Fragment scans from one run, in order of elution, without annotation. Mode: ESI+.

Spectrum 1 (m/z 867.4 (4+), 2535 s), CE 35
<pre>
651.7,1609
726.0,1198
761.5,2281
790.3,1171
802.9,1614
821.4,1152
835.8,3384
846.8,1213
903.6,3118
959.1,1247
959.8,1729
965.6,10000
968.1,2485
968.9,1140
1008.2,3955
1024.1,2245
1024.7,4351
1025.5,2366
1045.9,1599
1088.6,3799
1089.5,2236
1118.8,1301
</pre>

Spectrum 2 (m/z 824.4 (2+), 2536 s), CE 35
<pre>
636.4,3765
648.3,1801
665.3,1990
674.1,3342
674.7,3638
683.0,2878
732.6,10000
737.5,2151
747.5,1909
765.5,7856
768.0,1713
806.5,1788
815.6,1884
893.6,6846
1006.6,7573
1012.7,2323
1135.7,4417
1236.8,9087
1237.8,2014
1303.7,1912
1402.9,4170
1501.9,3352
</pre>

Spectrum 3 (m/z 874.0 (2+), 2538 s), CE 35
<pre>
636.4,4302
674.7,1891
723.5,2507
732.5,4565
742.6,1580
747.4,1774
759.0,1606
765.4,6050
768.1,10000
824.8,2043
854.4,1700
893.6,2947
1006.6,5796
1111.7,2617
1135.8,4590
1236.8,8813
1271.8,1573
1346.8,1702
1347.8,3384
1364.8,4866
1501.9,2883
1601.1,2484
</pre>

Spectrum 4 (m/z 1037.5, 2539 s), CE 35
<pre>
339.2,1127
467.3,1129
554.5,1106
571.5,3704
614.3,1987
664.5,2433
682.4,1364
699.4,4648
711.5,2913
716.4,1074
728.6,3030
809.7,2120
810.6,5127
856.6,1471
873.6,2052
874.5,3027
891.5,5791
909.5,2483
940.6,1266
1019.2,1422
1019.8,7026
1020.8,10000
</pre>

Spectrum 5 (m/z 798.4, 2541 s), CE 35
<pre>
343.2,397
597.5,308
669.4,10000
726.5,318
753.5,364
770.5,2754
779.9,385
780.7,1180
781.6,1027
</pre>

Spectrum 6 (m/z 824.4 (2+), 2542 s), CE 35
<pre>
636.4,3650
648.4,1521
665.6,1863
674.3,6562
683.1,3262
693.1,1614
723.7,3059
732.6,10000
737.5,1591
747.4,2162
765.5,6953
768.2,2272
806.8,2310
893.6,6348
1006.7,6787
1012.7,2195
1135.7,5107
1236.8,7002
1237.9,2059
1303.8,1969
1402.8,3298
1501.9,2468
</pre>

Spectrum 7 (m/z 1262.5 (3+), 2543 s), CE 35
<pre>
893.3,1547
1032.7,1409
1116.9,1312
1134.9,2147
1147.8,1329
1190.8,2191
1198.7,2274
1218.7,2299
1235.0,1342
1244.5,3352
1246.0,2205
1338.6,1958
1409.0,2024
1411.2,2118
1419.8,10000
1492.2,1633
1529.4,1506
1565.1,6489
1565.9,2368
1602.3,2566
1663.9,1442
1748.2,3418
</pre>

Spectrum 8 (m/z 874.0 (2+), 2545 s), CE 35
<pre>
636.4,3767
674.0,1732
674.7,2598
723.8,1626
732.7,7070
765.5,6079
768.2,10000
824.9,2542
854.5,1689
856.8,2588
893.5,3276
1006.7,5439
1007.7,2198
1111.8,1986
1135.7,3750
1236.8,7651
1237.8,4170
1346.9,1704
1347.9,2710
1364.9,3430
1365.9,2299
1501.9,2522
</pre>

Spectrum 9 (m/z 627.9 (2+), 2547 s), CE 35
<pre>
247.3,3250
311.1,1205
375.2,6177
412.2,1691
463.9,3149
488.4,2803
507.2,2976
545.5,2507
601.4,3398
609.3,1870
610.2,1917
619.0,4536
730.6,4094
749.5,2576
767.4,3098
843.4,1409
862.1,1200
862.8,4087
880.5,10000
944.7,4739
1008.5,9307
1107.7,9858
</pre>

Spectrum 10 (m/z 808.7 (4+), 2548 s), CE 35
<pre>
705.9,1278
763.2,488
886.8,354
887.5,5659
934.9,491
940.8,10000
997.6,1102
</pre>

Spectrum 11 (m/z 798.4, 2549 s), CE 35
<pre>
343.3,364
669.5,10000
753.6,377
770.5,2627
779.7,404
780.5,898
781.5,1237
</pre>

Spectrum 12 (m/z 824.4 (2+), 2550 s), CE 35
<pre>
619.2,1615
636.4,3535
665.4,1776
674.0,3169
674.7,3433
683.0,2230
723.5,1908
732.7,10000
747.4,1986
765.4,5801
768.3,2252
806.8,2100
893.7,5156
1006.6,6768
1007.7,1633
1012.7,1749
1135.7,4141
1236.8,6738
1237.7,2214
1402.8,3438
1403.9,1813
1501.8,2856
</pre>

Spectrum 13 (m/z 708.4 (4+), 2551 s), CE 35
<pre>
535.2,939
536.3,942
595.6,936
641.5,1335
647.6,1187
672.9,1371
676.8,961
677.9,2043
683.6,1026
690.8,4683
691.5,1390
699.3,10000
700.2,1976
725.4,1071
741.0,3186
775.8,2905
776.7,1351
799.6,1466
832.9,2343
862.9,1166
882.4,2267
896.3,3147
</pre>

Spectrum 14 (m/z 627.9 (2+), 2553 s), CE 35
<pre>
413.2,3401
459.5,2241
475.3,2090
503.9,2571
512.2,2316
514.4,2974
527.4,2324
530.3,2336
545.6,2617
554.3,2771
567.4,3987
583.5,2751
584.2,2920
592.4,2344
595.2,10000
605.0,3176
609.4,7705
610.2,9902
619.0,5132
652.5,3296
717.5,2188
798.7,2693
</pre>

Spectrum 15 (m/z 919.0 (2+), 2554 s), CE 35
<pre>
730.7,1398
772.6,835
787.0,1478
787.7,1194
800.5,1519
886.7,1013
897.7,1156
901.5,2179
1037.7,1807
1038.6,833
1042.7,1163
1059.7,10000
1060.7,4966
1172.8,1431
1259.8,2048
1260.8,1168
1346.9,4399
1347.8,3215
1460.0,1191
1528.0,856
1528.9,847
1691.0,898
</pre>

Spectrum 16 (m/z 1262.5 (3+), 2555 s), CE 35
<pre>
718.0,2081
955.1,2104
1077.2,1881
1087.9,2115
1133.8,7056
1146.7,1742
1165.2,2065
1171.9,1943
1197.1,2194
1198.9,3542
1200.8,1644
1226.3,4319
1234.5,2260
1237.6,2654
1243.7,3188
1244.7,10000
1245.7,6523
1338.7,2340
1419.7,6284
1513.9,3911
1565.3,5835
1969.7,1920
</pre>

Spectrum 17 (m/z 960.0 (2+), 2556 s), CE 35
<pre>
438.3,1783
456.5,2483
732.6,1838
765.5,5386
768.1,3616
824.7,4067
874.2,3130
893.6,4658
895.8,1793
909.4,1998
939.8,2898
942.4,2449
1006.7,4539
1026.6,1616
1236.8,9448
1283.8,2319
1347.0,2539
1348.1,2134
1364.8,10000
1443.8,2119
1463.9,2827
1535.0,2690
</pre>

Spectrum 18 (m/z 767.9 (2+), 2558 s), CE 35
<pre>
503.9,1990
618.9,2944
624.5,2810
636.5,6333
648.3,1991
674.0,5166
674.7,8691
683.1,5254
747.4,3945
749.5,3047
750.4,3796
759.2,3108
893.5,7900
894.6,2146
899.5,2421
1006.7,10000
1007.7,2944
1135.8,4556
1236.8,5107
1237.8,2219
1289.7,3582
1388.8,4573
</pre>

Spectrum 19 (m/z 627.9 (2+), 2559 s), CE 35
<pre>
461.5,2037
464.1,2405
475.3,2251
485.1,2192
495.2,2328
511.8,10000
514.3,6074
581.5,3198
582.6,2374
592.2,4365
599.7,2338
606.0,2020
609.1,5430
609.9,4360
611.9,2301
612.5,7192
617.6,2068
618.7,3535
751.3,2491
781.6,2090
783.6,2649
1108.1,2155
</pre>

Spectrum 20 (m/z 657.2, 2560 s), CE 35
<pre>
204.1,3694
274.2,1229
292.0,1323
366.2,10000
562.3,329
626.9,1365
636.0,1755
639.3,577
640.1,351
648.8,1445
</pre>

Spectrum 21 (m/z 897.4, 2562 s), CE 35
<pre>
669.5,3523
797.8,626
798.5,10000
869.6,3506
880.5,408
</pre>

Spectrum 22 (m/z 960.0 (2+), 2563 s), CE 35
<pre>
438.4,2299
636.4,1880
732.5,3257
765.5,5405
768.0,2917
824.6,3921
874.0,2622
893.4,4150
938.1,5103
939.1,2344
942.6,2598
1006.9,4941
1026.6,2045
1135.6,4104
1236.7,10000
1238.0,2607
1283.9,2185
1346.6,2505
1347.7,3462
1364.8,5840
1463.8,6318
1534.9,3135
</pre>

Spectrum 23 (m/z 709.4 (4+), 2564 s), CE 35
<pre>
449.5,3274
526.6,4575
535.6,5425
576.0,3118
585.1,6357
641.7,8535
677.2,7290
740.6,6196
741.8,8076
776.0,4321
776.9,6343
777.6,10000
832.9,7178
834.0,9404
863.3,2517
882.4,6157
883.4,8247
896.4,6313
897.3,3794
918.9,2615
968.7,3259
969.6,4641
</pre>

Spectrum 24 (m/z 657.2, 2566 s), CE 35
<pre>
204.1,3806
274.2,1049
292.2,1248
366.1,10000
553.3,529
562.6,706
566.6,308
584.4,307
593.5,774
621.4,414
627.0,1605
636.0,3291
638.7,388
639.6,1235
648.3,605
649.1,1477
</pre>

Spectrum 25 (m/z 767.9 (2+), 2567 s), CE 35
<pre>
511.4,1794
619.1,2590
624.4,2035
636.5,4722
648.5,1477
665.3,2386
674.3,10000
683.0,3433
747.5,2705
749.5,2488
750.4,2080
759.0,2227
893.6,6416
899.6,1827
1006.7,7705
1007.7,1733
1135.7,2605
1190.8,1881
1236.7,4587
1237.7,1283
1289.8,3254
1388.9,2356
</pre>

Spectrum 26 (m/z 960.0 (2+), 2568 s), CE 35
<pre>
343.1,3462
555.3,6265
636.6,3264
746.0,3906
768.0,2686
838.2,4448
866.1,2937
872.5,2764
911.1,7734
916.7,6953
927.5,4023
929.2,3462
932.9,2372
937.9,9580
938.8,6357
941.7,2683
942.8,10000
1035.5,2458
1075.1,2332
1236.7,2355
1364.7,6108
1535.0,6792
</pre>

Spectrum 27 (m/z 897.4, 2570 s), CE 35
<pre>
669.5,3430
798.5,10000
869.6,3438
879.7,319
</pre>

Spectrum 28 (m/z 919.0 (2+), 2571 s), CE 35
<pre>
378.2,1106
730.7,1748
772.7,978
787.4,2349
800.5,1650
886.5,1360
897.1,1516
897.7,1045
901.5,1830
931.6,1040
1037.7,1709
1042.7,1351
1059.7,10000
1060.7,4382
1172.8,1433
1259.9,2102
1260.9,1069
1346.9,4856
1347.9,3191
1459.9,1090
1527.9,988
1528.9,906
</pre>

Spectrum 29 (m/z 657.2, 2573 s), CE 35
<pre>
204.0,3938
274.2,1171
292.2,1530
313.1,682
366.2,10000
459.5,610
464.7,674
571.3,620
591.6,548
593.5,1002
611.5,690
612.6,668
622.0,621
627.0,1998
628.3,524
629.5,582
636.0,3884
637.9,1873
639.4,4419
640.1,654
648.1,910
649.1,3010
</pre>

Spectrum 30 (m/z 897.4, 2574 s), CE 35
<pre>
669.5,3530
798.5,10000
869.6,3643
879.6,311
880.6,374
</pre>

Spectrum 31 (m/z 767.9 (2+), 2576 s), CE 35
<pre>
511.2,2134
618.9,2522
624.5,2335
636.5,5601
665.4,3113
674.3,10000
675.1,1497
683.1,4785
747.5,2766
749.6,2949
750.5,2529
758.8,1779
893.5,5977
1006.7,8740
1007.7,2405
1135.7,2417
1190.7,1771
1236.7,4907
1289.8,3557
1290.9,1458
1388.8,2822
1389.9,1552
</pre>

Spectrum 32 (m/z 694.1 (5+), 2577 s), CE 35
<pre>
527.1,1194
559.4,5215
560.0,2479
598.4,970
616.2,3762
625.0,1122
651.7,5542
676.3,1355
677.3,1080
679.8,1165
707.9,2023
716.2,10000
746.2,1378
784.3,1348
789.5,2957
880.1,2316
889.2,2042
936.8,5488
945.8,3279
1110.1,966
1110.9,961
1119.3,1388
</pre>

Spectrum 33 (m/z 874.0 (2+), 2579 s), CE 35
<pre>
636.3,4211
674.4,3218
723.7,2319
732.7,6206
747.4,1990
765.5,6099
768.3,10000
824.8,1997
855.9,2578
856.8,2817
893.7,2769
1006.7,5752
1007.7,2472
1111.8,2236
1135.7,4109
1236.7,8315
1237.7,3765
1346.9,1852
1347.8,2979
1364.8,4338
1365.9,2947
1501.8,2158
</pre>

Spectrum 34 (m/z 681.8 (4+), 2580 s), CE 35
<pre>
375.3,1908
488.4,3442
559.4,5483
624.9,1909
630.9,3230
668.9,2145
717.0,2430
722.9,2612
746.7,3801
784.4,2422
832.1,1445
835.5,2898
880.3,5742
889.0,3501
889.7,3069
936.6,5308
937.3,3132
945.6,10000
946.2,7305
1019.4,1989
1074.9,1478
1119.4,2247
</pre>

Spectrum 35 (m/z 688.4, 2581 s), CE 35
<pre>
323.2,391
358.3,351
375.3,817
436.3,595
488.4,789
507.4,543
524.3,465
525.4,573
559.5,808
635.5,311
636.5,361
652.6,385
653.5,1520
670.4,10000
671.4,1731
</pre>

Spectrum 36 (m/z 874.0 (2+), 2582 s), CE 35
<pre>
636.5,4277
674.3,4580
723.6,1976
732.8,5718
765.5,6997
768.2,10000
855.9,2345
856.7,2598
857.6,1851
893.5,3359
1006.7,5723
1007.7,2234
1111.9,2817
1135.7,4541
1236.8,8750
1237.8,3772
1347.8,4121
1364.9,4109
1365.9,2764
1501.8,2317
1502.8,2104
1600.9,2030
</pre>

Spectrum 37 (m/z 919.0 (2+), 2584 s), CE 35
<pre>
730.8,1722
787.3,2620
800.5,1509
886.6,1232
897.1,1488
897.8,1232
900.5,954
901.4,2439
906.7,894
1037.7,1764
1038.7,1101
1042.8,1344
1059.7,10000
1060.8,4121
1138.8,949
1172.7,1110
1259.8,1611
1260.9,1185
1346.9,4773
1347.9,2720
1460.0,1305
1527.9,988
</pre>

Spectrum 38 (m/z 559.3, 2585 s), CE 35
<pre>
226.1,900
229.1,1626
244.1,968
261.2,2515
299.2,880
322.3,1089
323.2,2864
340.3,1462
341.2,1926
358.2,4348
375.2,6206
396.3,1351
413.3,2047
414.2,1980
436.2,1066
488.5,912
507.4,3198
524.4,3960
525.3,1849
541.5,4043
542.4,10000
550.9,1243
</pre>

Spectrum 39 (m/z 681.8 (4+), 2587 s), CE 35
<pre>
375.2,1401
418.5,1066
488.5,2200
559.3,3931
598.4,801
625.1,1528
630.9,1707
668.8,1479
670.4,945
716.9,919
722.9,1816
740.6,1022
746.6,1422
784.2,1891
832.2,1891
835.6,1936
880.3,3357
889.3,3298
936.8,5708
945.9,10000
1019.2,1179
1119.1,1212
</pre>

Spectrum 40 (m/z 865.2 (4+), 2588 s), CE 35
<pre>
288.2,705
359.3,3210
832.0,922
840.8,1432
852.5,1075
935.5,864
941.3,1110
945.5,850
1019.1,1047
1022.5,1049
1028.6,3291
1034.3,10000
1046.6,790
1052.1,2123
1057.9,3096
1083.6,1375
1084.3,1774
1089.9,3708
1095.6,7690
1119.2,1956
1175.6,1376
1176.2,1223
</pre>

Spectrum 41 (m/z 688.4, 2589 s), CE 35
<pre>
261.2,309
323.2,350
358.1,309
375.2,692
436.4,393
488.4,748
507.4,523
524.5,358
525.5,605
542.4,419
559.4,878
636.5,314
652.5,314
653.5,1643
670.5,10000
671.5,1672
</pre>

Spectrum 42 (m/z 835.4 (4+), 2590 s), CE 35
<pre>
348.2,1499
358.2,1395
375.3,2496
488.3,1859
542.4,1753
559.4,10000
655.5,1285
672.4,1580
742.8,2759
765.3,1340
780.3,1207
784.6,1222
799.4,1205
800.6,1858
801.7,1714
802.8,1646
816.5,1680
817.5,4409
818.6,8198
822.3,1549
825.8,1272
1008.9,1315
</pre>

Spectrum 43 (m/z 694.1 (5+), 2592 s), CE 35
<pre>
527.0,1255
559.4,5679
560.1,3291
616.2,4182
617.0,1163
651.3,3474
652.0,5088
676.3,1648
707.1,2003
716.2,10000
717.1,1833
741.7,1188
746.8,2057
778.3,1666
784.4,1481
789.5,2467
880.0,1361
880.8,1810
936.6,1504
937.2,1677
946.0,5820
1110.4,1532
</pre>

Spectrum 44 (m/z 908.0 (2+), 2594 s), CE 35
<pre>
560.2,590
571.4,321
629.3,503
647.3,676
665.3,376
673.3,638
699.4,775
742.4,1092
760.4,2917
761.5,506
778.5,1326
890.6,352
1037.7,10000
1038.7,3320
1150.7,723
1237.7,566
1324.8,1301
1325.9,573
</pre>

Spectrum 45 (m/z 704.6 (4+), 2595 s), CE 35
<pre>
526.3,1871
535.5,2015
576.1,1676
585.1,3281
619.1,1262
632.4,1267
640.6,1171
641.5,4604
667.9,1610
677.1,4595
726.5,914
732.6,6426
733.3,1562
768.3,10000
824.8,8804
857.8,1914
874.0,3557
874.6,2246
890.6,4583
897.7,1293
909.6,1414
960.4,2925
</pre>

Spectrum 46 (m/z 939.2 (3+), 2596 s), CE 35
<pre>
535.6,2598
585.2,4194
641.6,2764
669.4,5088
765.5,4470
893.5,4148
917.0,3564
1006.7,3267
1069.6,3098
1074.5,6079
1091.0,4956
1168.8,5776
1171.0,3687
1236.9,10000
1237.8,3840
1281.8,3750
1335.6,3462
1352.8,4956
1364.9,3440
1452.0,5366
1453.0,2776
1463.9,2654
</pre>

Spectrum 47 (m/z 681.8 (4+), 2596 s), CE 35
<pre>
379.3,1549
395.5,1602
495.1,1676
535.4,1431
536.2,1482
543.1,1440
553.5,1482
570.6,1418
607.2,1720
617.4,1791
618.4,2012
636.6,2412
646.4,1809
650.7,3206
662.4,1699
663.5,10000
664.5,9331
665.4,3247
667.0,1987
716.7,1342
944.9,2291
945.8,2795
</pre>

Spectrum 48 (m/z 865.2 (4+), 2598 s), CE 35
<pre>
359.5,3372
816.4,1210
840.9,1707
845.7,1152
847.5,2815
1019.3,1531
1028.5,4045
1034.0,5522
1034.6,6396
1038.8,1271
1046.2,1162
1051.8,1725
1052.5,1881
1057.9,4153
1084.2,4790
1086.4,1478
1089.2,1898
1090.1,3259
1095.6,10000
1119.4,2432
1175.9,2571
1317.7,1447
</pre>

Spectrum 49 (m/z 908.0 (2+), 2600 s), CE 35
<pre>
560.2,590
571.4,335
629.3,475
647.3,685
665.4,352
673.3,569
699.4,685
742.4,1085
760.5,2671
761.5,468
778.5,1190
890.5,385
1037.6,10000
1038.7,3015
1150.8,733
1237.7,562
1324.9,1104
1325.9,468
</pre>

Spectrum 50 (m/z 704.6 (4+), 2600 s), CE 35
<pre>
526.3,1818
535.3,2585
576.1,2419
585.0,3735
640.7,1443
641.4,2568
642.0,1174
668.1,1621
677.1,5298
683.2,1514
732.5,4805
733.1,2374
768.2,10000
824.5,5669
825.2,2415
857.7,2125
874.3,7480
890.7,4045
897.4,1731
909.8,2883
960.1,2333
960.8,1536
</pre>

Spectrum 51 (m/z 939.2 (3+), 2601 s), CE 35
<pre>
526.6,3733
535.6,3862
585.1,4392
669.5,5464
765.4,4451
893.6,5166
1006.7,3757
1069.6,4014
1074.1,3472
1074.9,4338
1090.8,3582
1091.5,3440
1168.7,6509
1171.1,4609
1236.7,10000
1237.8,8979
1281.9,5386
1335.7,3926
1352.8,6362
1364.9,3684
1451.9,5723
1452.9,3430
</pre>

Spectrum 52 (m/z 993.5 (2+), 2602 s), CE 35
<pre>
682.4,829
700.0,553
700.6,883
718.3,658
753.4,1437
771.5,2998
789.4,1193
900.5,1420
918.4,2507
936.3,1377
965.3,595
975.7,1068
1035.4,521
1050.6,9951
1051.8,1832
1197.1,1096
1197.8,10000
1198.9,832
1268.1,720
1268.8,7422
1367.6,1015
1454.8,1121
</pre>

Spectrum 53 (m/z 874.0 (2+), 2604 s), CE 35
<pre>
636.4,4116
674.3,3711
723.4,2444
732.6,6616
747.5,1904
759.2,2308
765.5,6880
768.2,10000
854.6,2098
855.6,2327
856.5,2004
893.7,2087
1006.7,5996
1111.7,2444
1135.7,4346
1236.7,8838
1237.8,1909
1347.0,2549
1347.8,2622
1364.8,5151
1501.8,3101
1600.8,2683
</pre>

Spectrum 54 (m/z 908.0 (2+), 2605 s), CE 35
<pre>
560.2,597
571.4,372
629.4,373
647.4,667
665.4,373
673.3,577
699.5,762
742.4,1208
760.4,2922
761.5,392
778.5,1177
1037.7,10000
1038.7,3176
1150.7,813
1237.8,638
1324.8,1150
1325.8,415
</pre>

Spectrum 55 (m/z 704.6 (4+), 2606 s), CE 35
<pre>
449.6,1469
526.4,4045
535.5,3301
568.5,1200
575.9,1553
585.0,4612
640.4,1189
641.5,4382
642.2,1235
676.9,2905
677.7,1201
732.5,6172
733.3,2971
768.2,10000
824.7,7603
857.6,2452
874.4,6265
890.8,2832
897.6,1089
909.7,1766
960.1,1971
960.8,1646
</pre>

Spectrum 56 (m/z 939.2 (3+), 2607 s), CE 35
<pre>
535.4,3716
585.1,6411
669.4,6963
765.5,4595
893.6,4358
1006.6,3740
1069.8,5371
1074.4,6621
1091.5,3516
1135.8,3376
1168.8,7056
1171.0,3723
1236.3,3872
1237.0,10000
1237.9,4954
1281.9,6714
1286.1,4268
1336.1,4062
1352.8,5879
1364.7,3110
1452.0,6074
1453.0,4014
</pre>

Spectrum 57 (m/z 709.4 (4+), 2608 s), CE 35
<pre>
526.3,2170
584.9,2944
585.6,2715
627.2,2095
632.6,2179
641.7,5469
677.2,4590
692.4,3069
740.3,5112
741.0,3896
775.8,5776
776.6,3799
777.8,4014
832.7,5249
833.9,4502
882.1,3340
882.9,3574
883.8,3999
896.2,10000
962.7,2125
968.3,2847
969.5,2385
</pre>

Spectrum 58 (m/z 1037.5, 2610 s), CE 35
<pre>
339.2,1405
571.4,3599
614.4,1829
664.4,2424
682.5,1425
699.5,5098
711.4,3254
716.2,1678
728.5,3601
809.6,1636
810.6,5869
827.4,1703
856.5,1371
873.6,1666
874.6,3054
891.6,5913
909.6,3342
950.6,1316
1002.6,1628
1019.0,2347
1019.8,9717
1020.8,10000
</pre>

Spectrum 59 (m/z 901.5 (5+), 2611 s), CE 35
<pre>
854.1,1467
857.8,1439
858.6,2729
871.1,915
875.3,1816
881.8,1100
882.4,3010
961.6,2189
968.4,1091
972.8,985
1016.2,1014
1033.7,1823
1044.3,1591
1057.8,1224
1062.0,3733
1075.8,1250
1076.4,2209
1077.1,1323
1090.4,10000
1110.6,2356
1138.4,1431
1144.4,2461
</pre>

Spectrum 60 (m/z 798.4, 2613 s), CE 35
<pre>
343.3,348
669.5,10000
726.5,330
753.5,387
770.5,2603
780.5,964
781.5,1226
</pre>

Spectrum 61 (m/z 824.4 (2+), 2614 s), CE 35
<pre>
619.1,1816
636.5,4114
665.3,1495
674.3,6836
683.0,2308
723.7,2052
732.7,10000
747.4,1912
765.4,6387
768.0,2145
806.9,1720
893.6,6367
1006.6,6885
1012.7,1849
1135.7,4731
1236.8,7593
1237.8,2020
1303.7,1544
1364.8,1523
1402.9,3567
1403.8,1566
1501.9,3176
</pre>

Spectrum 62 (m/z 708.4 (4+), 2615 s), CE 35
<pre>
526.3,2151
535.8,1588
615.2,1630
623.8,1486
635.9,1836
665.1,2059
673.3,1582
679.5,1882
690.5,10000
691.4,3772
699.0,1797
699.6,2942
700.3,2477
726.7,1748
745.6,1461
775.6,1907
825.5,1630
832.6,2068
882.2,2130
896.0,1790
968.4,1447
987.5,1521
</pre>

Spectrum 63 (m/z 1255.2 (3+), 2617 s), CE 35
<pre>
552.2,475
586.2,428
636.4,431
699.4,624
731.5,420
749.4,1476
750.5,455
767.4,1235
768.5,427
862.5,2104
863.6,829
880.5,1360
881.5,535
1008.5,1106
1009.5,363
1089.7,2245
1090.8,1418
1107.7,10000
1108.7,5122
1236.9,876
1237.8,607
1554.1,941
</pre>

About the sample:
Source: Homo sapiens
Acquired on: Thermo LTQ XL
Study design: In-gel proteomic characterization of pooled exercise-induced sweat to deepen coverage of the sweat protein content. Pooled sweat was separated on two SDS-PAGE gels with different loading (peptide-based vs protein-based), and gel slices were analysed.
Material: sweat
Method: gel loaded with 2ug_Protein
Fraction: gel slice J
Treatment: exercise on treadmill
Run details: chromatography: Reversed phase; Easy-Spray PepMap 50µm x 150µm, 100Å, 2µm
Data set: The in-gel proteomic characterization of exercise-induced sweat - (part III)
